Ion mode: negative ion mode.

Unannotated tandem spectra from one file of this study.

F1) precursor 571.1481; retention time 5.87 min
59.0138 / 16
99.9257 / 107
100.9334 / 16
114.9338 / 11
115.9205 / 231
116.9283 / 999
117.9282 / 18
142.9440 / 10
184.9177 / 20
467.1353 / 15
485.1478 / 22
527.1605 / 42
571.1484 / 350

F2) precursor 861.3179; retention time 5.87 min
162.1120 / 349
216.2044 / 999
216.2289 / 605
633.2062 / 329
667.4413 / 295
695.2523 / 339

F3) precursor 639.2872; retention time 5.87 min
224.7404 / 999
235.1127 / 721
315.0503 / 759
477.1024 / 854

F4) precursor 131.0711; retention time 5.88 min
54.0389 / 994
70.3394 / 834
83.4031 / 978
117.6739 / 999

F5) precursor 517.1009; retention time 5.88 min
59.0138 / 18
71.0139 / 10
99.9258 / 137
100.9338 / 18
115.9207 / 280
116.9285 / 999
117.9285 / 18
142.9438 / 16
184.9180 / 19
395.0789 / 25
413.0900 / 15
431.1006 / 39
437.0890 / 17
443.3164 / 38
473.1108 / 55
517.1013 / 112

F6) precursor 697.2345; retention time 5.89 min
108.0214 / 666
109.0291 / 169
134.0603 / 62
152.0112 / 999
153.0189 / 121
162.8761 / 55
216.0406 / 335
255.1893 / 59
358.2130 / 60
390.4427 / 57
429.1026 / 129
447.1143 / 607
697.2333 / 201

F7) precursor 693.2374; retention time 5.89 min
54.0988 / 498
54.6494 / 473
55.6481 / 477
56.4357 / 555
152.4019 / 498
168.5399 / 640
175.0394 / 639
218.5374 / 999
232.3075 / 539
454.9819 / 542
659.5400 / 590

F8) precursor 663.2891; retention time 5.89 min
162.9134 / 237
194.9206 / 227
215.9862 / 357
216.0126 / 999
234.1121 / 183
291.1727 / 227
292.8471 / 228
303.8307 / 197
340.0439 / 203
542.3259 / 203
593.7239 / 262

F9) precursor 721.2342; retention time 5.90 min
51.5845 / 285
52.2934 / 344
56.4623 / 349
64.1509 / 385
84.4890 / 335
104.1867 / 372
166.4586 / 357
218.5643 / 999
275.9520 / 392

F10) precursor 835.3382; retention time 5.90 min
120.1052 / 150
192.2377 / 178
215.8413 / 999
691.5928 / 177
797.6425 / 197

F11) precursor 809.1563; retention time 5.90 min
63.4098 / 296
75.2508 / 359
76.5452 / 359
91.0028 / 376
103.9667 / 295
104.1866 / 339
104.5292 / 307
110.6441 / 316
120.2003 / 322
216.3369 / 999
216.3683 / 919
216.3881 / 608
247.0731 / 316

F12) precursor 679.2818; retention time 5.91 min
84.6745 / 181
126.5409 / 189
177.7260 / 219
216.3026 / 999
455.9327 / 208
475.1823 / 205
587.7859 / 189

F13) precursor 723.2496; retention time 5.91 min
165.8998 / 999
184.9329 / 817
185.9495 / 810
381.0302 / 707
457.8931 / 762
643.0828 / 874
698.4403 / 781

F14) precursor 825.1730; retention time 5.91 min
76.0480 / 234
98.0767 / 226
183.9225 / 271
216.1175 / 999
276.2518 / 242
401.1542 / 213
565.7309 / 227
808.2195 / 240

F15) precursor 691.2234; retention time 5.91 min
79.0998 / 786
130.9070 / 805
283.6990 / 789
442.0766 / 999

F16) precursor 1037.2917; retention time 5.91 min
79.9692 / 242
90.0456 / 246
216.0810 / 999
216.1062 / 522
248.8634 / 254
373.8043 / 272

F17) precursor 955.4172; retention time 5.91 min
69.9506 / 646
150.9980 / 733
153.2013 / 667
220.7451 / 999
511.6695 / 942
775.0569 / 854

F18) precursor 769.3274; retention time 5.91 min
92.9128 / 335
177.1000 / 340
216.8408 / 999
216.8658 / 488
490.3597 / 371
585.6180 / 313

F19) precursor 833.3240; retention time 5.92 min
60.0721 / 225
72.9293 / 230
180.9584 / 268
203.1438 / 241
216.1913 / 415
216.2160 / 999
551.3365 / 274
578.3360 / 230

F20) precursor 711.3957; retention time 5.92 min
54.0144 / 176
54.0634 / 172
92.9331 / 153
152.9816 / 159
211.0344 / 191
215.9304 / 999

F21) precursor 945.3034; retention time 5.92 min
112.0533 / 242
216.7915 / 412
216.8133 / 999
242.0851 / 267
314.2909 / 288
549.9626 / 260
585.2651 / 271

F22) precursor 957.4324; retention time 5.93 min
69.0664 / 755
92.9226 / 883
228.9935 / 861
272.9270 / 973
291.7483 / 999
453.7641 / 842
636.4302 / 870
780.3155 / 829
888.4194 / 869

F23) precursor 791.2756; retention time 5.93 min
70.0766 / 165
192.9367 / 171
216.1599 / 999
366.2113 / 210
540.6353 / 182
645.9414 / 183
647.4951 / 187

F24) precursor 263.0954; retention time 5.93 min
59.0138 / 342
81.0344 / 12
83.0138 / 22
87.0086 / 15
87.0271 / 13
93.0344 / 30
107.0500 / 35
115.0585 / 17
122.0371 / 10
133.0689 / 534
134.0721 / 16
135.0448 / 999
136.0481 / 36
162.0319 / 15
175.1123 / 62
189.0555 / 13
191.1075 / 30
203.0745 / 40
219.1022 / 682
220.1059 / 36
221.0846 / 86
263.0930 / 171

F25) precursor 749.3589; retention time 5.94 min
98.0289 / 180
215.9401 / 999
292.0904 / 165
303.8198 / 177
491.8864 / 198
548.7791 / 195
563.1290 / 162
608.5804 / 170
698.7631 / 180
722.5333 / 177

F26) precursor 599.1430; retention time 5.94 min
59.0138 / 69
71.0138 / 31
89.0242 / 14
96.9597 / 13
97.0656 / 12
99.9257 / 189
100.9334 / 25
101.0242 / 15
113.0239 / 12
114.9337 / 29
115.9206 / 309
116.9284 / 999
117.9282 / 28
135.0450 / 17
142.9437 / 21
161.0244 / 15
170.9389 / 10
184.9179 / 21
212.9502 / 19
242.9590 / 30
477.1219 / 18
495.1283 / 28
513.1430 / 25
555.1527 / 52
563.1223 / 26
599.1429 / 266

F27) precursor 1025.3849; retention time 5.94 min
128.9118 / 183
153.9821 / 174
216.0627 / 999
380.2563 / 202
544.7997 / 210
613.3333 / 220

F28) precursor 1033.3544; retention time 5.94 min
89.1264 / 704
294.9578 / 711
303.3076 / 765
303.8436 / 999
349.7525 / 779
375.9167 / 798
449.8328 / 938
614.2162 / 776

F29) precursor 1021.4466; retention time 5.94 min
113.0261 / 445
156.9776 / 465
217.0092 / 999
629.8198 / 433
743.4850 / 442

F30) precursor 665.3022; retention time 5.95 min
70.0307 / 137
73.9743 / 146
78.9589 / 129
96.9600 / 999
216.0340 / 670
290.6912 / 126
303.8503 / 180
368.3605 / 129

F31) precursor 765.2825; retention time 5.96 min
80.9325 / 872
238.8974 / 954
451.3865 / 994
666.7917 / 999

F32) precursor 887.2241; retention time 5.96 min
129.0189 / 321
215.9605 / 999
215.9850 / 694
589.2690 / 350

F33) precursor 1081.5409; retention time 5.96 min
93.1060 / 501
195.2444 / 433
303.8398 / 999
727.2381 / 566

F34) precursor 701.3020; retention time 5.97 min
52.1239 / 741
73.6683 / 670
78.3113 / 684
184.5904 / 736
223.1661 / 839
572.3895 / 999
580.8690 / 786

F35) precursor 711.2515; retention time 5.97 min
57.7063 / 499
58.1984 / 524
59.0137 / 523
115.7289 / 595
217.4548 / 999
505.1891 / 741

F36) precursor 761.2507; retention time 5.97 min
146.0422 / 285
216.8914 / 591
216.9151 / 999
220.1888 / 332
275.2140 / 276
397.0382 / 350
402.0606 / 324
581.3947 / 319

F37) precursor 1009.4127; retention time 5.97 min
80.3651 / 202
91.3599 / 187
107.8146 / 180
215.9256 / 999
849.2324 / 269

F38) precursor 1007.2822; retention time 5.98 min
175.8383 / 999
181.0701 / 833
238.1729 / 852
345.8138 / 940
639.9553 / 860
656.1093 / 944
749.3900 / 952

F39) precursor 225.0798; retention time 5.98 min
96.9601 / 999
225.0799 / 466

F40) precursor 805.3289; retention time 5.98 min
216.0076 / 999
255.0204 / 237
315.8086 / 203
385.4050 / 199
515.1382 / 237
